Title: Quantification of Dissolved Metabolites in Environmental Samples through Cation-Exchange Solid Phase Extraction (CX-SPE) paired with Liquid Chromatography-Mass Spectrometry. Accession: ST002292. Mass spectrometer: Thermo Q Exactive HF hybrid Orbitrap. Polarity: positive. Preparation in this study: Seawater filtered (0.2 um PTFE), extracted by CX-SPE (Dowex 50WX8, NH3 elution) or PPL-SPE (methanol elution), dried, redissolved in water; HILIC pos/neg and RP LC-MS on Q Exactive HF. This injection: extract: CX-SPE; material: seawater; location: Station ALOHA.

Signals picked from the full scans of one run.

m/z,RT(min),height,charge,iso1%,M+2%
101.108,2.74,2.4e4,-,-,-
207.124,2.74,1.9e4,-,-,-
80.948,2.76,4.2e4,-,-,-
167.093,2.76,2.5e4,-,-,-
68.050,2.77,3.3e4,-,-,-
75.094,2.77,1.8e4,-,-,-
116.107,2.79,1.5e5,-,-,-
475.298,2.79,2.7e4,-,-,-
162.033,2.81,5.5e4,-,-,-
345.181,2.81,2.7e4,-,-,-
141.102,2.81,2.6e4,-,-,-
289.249,2.81,2.0e4,-,-,-
269.035,2.82,1.1e5,-,-,-
397.032,2.82,9.3e4,-,-,-
608.121,2.82,3.3e4,-,-,-
209.102,2.82,3.0e4,-,-,-
183.102,2.82,2.9e4,-,-,-
207.927,2.82,2.8e4,-,-,-
198.185,2.82,2.7e4,-,-,-
288.145,2.82,1.9e4,-,-,-
341.104,2.84,1.2e5,-,-,-
84.056,2.84,8.3e4,-,-,-
254.160,2.84,3.4e4,-,-,-
211.108,2.84,3.0e4,-,-,-
229.199,2.84,2.9e4,-,-,-
71.061,2.87,8.5e4,-,-,-
105.045,2.88,1.2e5,-,-,-
113.060,2.88,3.2e4,-,-,-
512.504,2.88,2.9e4,-,-,-
501.944,2.90,8.8e4,-,-,-
418.019,2.90,7.3e4,-,-,-
343.944,2.90,6.5e4,-,-,-
286.918,2.90,5.6e4,-,-,-
305.943,2.90,5.5e4,-,-,-
427.025,2.90,5.2e4,-,-,-
375.051,2.90,4.3e4,-,-,-
317.042,2.90,3.8e4,-,-,-
241.943,2.90,3.5e4,-,-,-
312.910,2.90,2.9e4,-,-,-
279.951,2.91,1.3e5,-,-,-
219.899,2.91,1.2e5,-,-,-
545.122,2.91,1.2e5,-,-,-
221.897,2.91,1.2e5,-,-,-
413.779,2.91,1.1e5,-,-,-
192.888,2.91,1.1e5,-,-,-
384.979,2.91,1.1e5,-,-,-
443.032,2.91,9.6e4,-,-,-
400.992,2.91,9.5e4,-,-,-
528.095,2.91,9.5e4,-,-,-
194.887,2.91,9.3e4,-,-,-
191.018,2.91,9.2e4,-,-,-
271.964,2.91,8.3e4,-,-,-
358.899,2.91,8.2e4,-,-,-
430.805,2.91,7.8e4,-,-,-
370.095,2.91,7.6e4,-,-,-
415.777,2.91,7.6e4,-,-,-
411.781,2.91,7.5e4,-,-,-
368.883,2.91,7.5e4,-,-,-
504.919,2.91,7.5e4,-,-,-
273.123,2.91,7.2e4,-,-,-
544.960,2.91,6.7e4,-,-,-
377.849,2.91,6.7e4,-,-,-
652.030,2.91,6.6e4,-,-,-
415.212,2.91,6.5e4,-,-,-
209.915,2.91,6.3e4,-,-,-
546.958,2.91,6.3e4,-,-,-
328.842,2.91,6.0e4,-,-,-
366.885,2.91,5.8e4,-,-,-
145.979,2.91,5.7e4,-,-,-
356.900,2.91,5.6e4,-,-,-
211.913,2.91,5.4e4,-,-,-
394.234,2.91,5.4e4,-,-,-
461.894,2.91,5.3e4,-,-,-
456.885,2.91,5.3e4,-,-,-
458.883,2.91,5.3e4,-,-,-
296.977,2.91,5.2e4,-,-,-
533.050,2.91,5.1e4,-,-,-
294.979,2.91,5.1e4,-,-,-
498.985,2.91,4.9e4,-,-,-
459.896,2.91,4.8e4,-,-,-
428.807,2.91,4.7e4,-,-,-
283.819,2.91,4.7e4,-,-,-
432.804,2.91,4.7e4,-,-,-
133.064,2.91,4.6e4,-,-,-
589.855,2.91,4.3e4,-,-,-
680.995,2.91,4.3e4,-,-,-
475.910,2.91,4.2e4,-,-,-
310.830,2.91,4.2e4,-,-,-
345.869,2.91,4.2e4,-,-,-
328.877,2.91,4.1e4,-,-,-
486.906,2.91,4.1e4,-,-,-
445.030,2.91,4.1e4,-,-,-
656.985,2.91,4.0e4,-,-,-
259.084,2.91,3.9e4,-,-,-
182.985,2.91,3.7e4,-,-,-
298.176,2.91,3.7e4,-,-,-
473.911,2.91,3.6e4,-,-,-
533.351,2.91,3.6e4,-,-,-
487.927,2.91,3.4e4,-,-,-
123.965,2.91,3.4e4,-,-,-
